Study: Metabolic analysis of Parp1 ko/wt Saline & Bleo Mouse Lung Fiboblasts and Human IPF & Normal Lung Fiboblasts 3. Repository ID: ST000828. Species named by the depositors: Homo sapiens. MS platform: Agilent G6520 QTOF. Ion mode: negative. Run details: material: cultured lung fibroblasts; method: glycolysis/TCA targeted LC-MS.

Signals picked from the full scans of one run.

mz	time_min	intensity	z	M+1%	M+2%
426.020	21.88	1.3e4	-	-	-
565.929	21.88	2.8e3	1	20	-
194.907	21.88	1.7e3	-	-	-
505.987	21.89	7.8e4	1	13	4
527.968	21.91	5.3e3	1	21	6
581.901	21.91	3.3e3	-	-	-
427.023	21.93	2.2e3	1	31	-
246.889	22.19	1.6e3	-	-	-
330.915	22.29	1.7e3	-	-	-
286.911	22.46	3.6e3	-	-	-
312.906	22.61	1.6e3	-	-	-
210.928	22.64	4.0e3	-	-	-
559.936	22.68	3.5e3	1	17	-
543.958	22.71	1.8e3	-	-	-
521.981	22.73	1.4e4	1	15	-
442.015	22.73	3.8e3	1	17	-
258.920	22.73	3.5e3	-	-	-
247.040	23.51	3.6e3	-	-	-
249.036	23.53	1.6e3	-	-	-
332.913	23.84	1.7e3	-	-	-
247.040	24.03	3.8e3	1	16	-
312.906	24.08	2.2e3	-	-	-
174.955	24.33	2.7e3	-	-	-
336.897	24.53	2.4e3	-	-	-
288.908	24.63	1.7e3	-	-	-
258.920	24.66	4.4e3	-	-	-
173.957	25.61	2.8e3	-	-	-
261.058	25.64	2.1e3	-	-	-
232.924	25.84	6.7e3	-	-	-
210.930	25.86	4.6e3	-	-	-
208.934	25.99	8.3e3	-	-	-
312.907	26.06	2.2e3	-	-	-
780.027	26.13	1.8e3	-	-	-
330.916	26.14	2.7e3	-	-	-
1040.037	26.53	7.4e4	1	26	5
880.020	26.53	2.0e4	1	21	4
806.986	26.53	2.0e4	1	15	-
1062.017	26.53	4.5e3	1	26	-
261.059	26.53	3.8e3	-	-	-
896.015	26.53	3.4e3	-	-	-
691.973	26.53	2.6e3	-	-	-
706.990	26.53	2.3e3	-	-	-
605.996	26.53	2.1e3	-	-	-
1176.234	26.53	1.8e3	1	44	-
387.022	26.53	1.7e3	-	-	-
136.936	26.69	2.9e3	-	-	-
172.957	26.74	2.3e4	-	-	-
154.946	26.74	1.1e4	-	-	-
136.936	26.79	2.8e3	-	-	-
174.957	26.81	2.3e3	-	-	-
285.100	26.88	1.6e3	-	-	-
207.069	26.91	6.1e3	-	-	-
1120.122	27.01	2.0e3	-	-	-
261.056	27.09	2.4e3	-	-	-
281.248	27.14	2.0e3	-	-	-
235.180	27.16	2.4e3	-	-	-
487.282	27.16	1.6e3	-	-	-
241.215	27.19	2.4e3	-	-	-
255.232	27.23	3.2e4	1	19	-
351.219	27.23	1.6e3	-	-	-
311.168	27.28	4.5e3	-	-	-
249.036	27.41	2.3e3	-	-	-
174.954	27.51	1.7e3	-	-	-
249.035	27.63	3.1e3	-	-	-
210.930	28.08	3.5e3	-	-	-
293.178	28.11	2.0e3	-	-	-
258.920	28.13	1.8e3	-	-	-
235.180	28.64	1.7e3	-	-	-
157.122	28.84	2.0e3	-	-	-
128.035	28.93	2.0e3	-	-	-
286.911	29.06	2.1e3	-	-	-
176.044	29.19	1.7e3	-	-	-
605.996	29.24	1.8e3	-	-	-
706.993	29.41	1.8e3	-	-	-
241.218	29.43	2.0e3	-	-	-
210.931	29.69	2.9e3	-	-	-
241.216	29.86	2.0e3	1	22	-
227.201	29.91	1.6e3	-	-	-
241.216	30.98	1.8e3	-	-	-
171.137	31.46	1.7e3	-	-	-
249.034	32.01	4.6e3	-	-	-
232.923	32.19	1.7e3	-	-	-
210.933	32.54	1.7e3	-	-	-
261.058	32.58	2.7e3	-	-	-
983.998	32.79	1.9e3	-	-	-
249.035	32.88	4.1e3	-	-	-
210.930	33.31	1.8e3	-	-	-
1042.042	33.41	3.4e3	1	15	-
305.023	33.41	1.6e3	-	-	-
281.247	33.51	1.7e3	-	-	-
261.058	33.53	6.7e3	1	15	-
171.137	33.59	1.7e3	-	-	-
151.054	33.63	5.2e3	-	-	-
249.034	33.79	4.9e3	-	-	-
171.135	34.08	2.0e3	-	-	-
1040.037	34.09	7.0e4	1	28	-
261.059	34.09	6.0e3	-	-	-
232.924	34.16	1.7e3	-	-	-
151.052	34.21	1.7e3	-	-	-
151.053	34.51	1.8e3	-	-	-
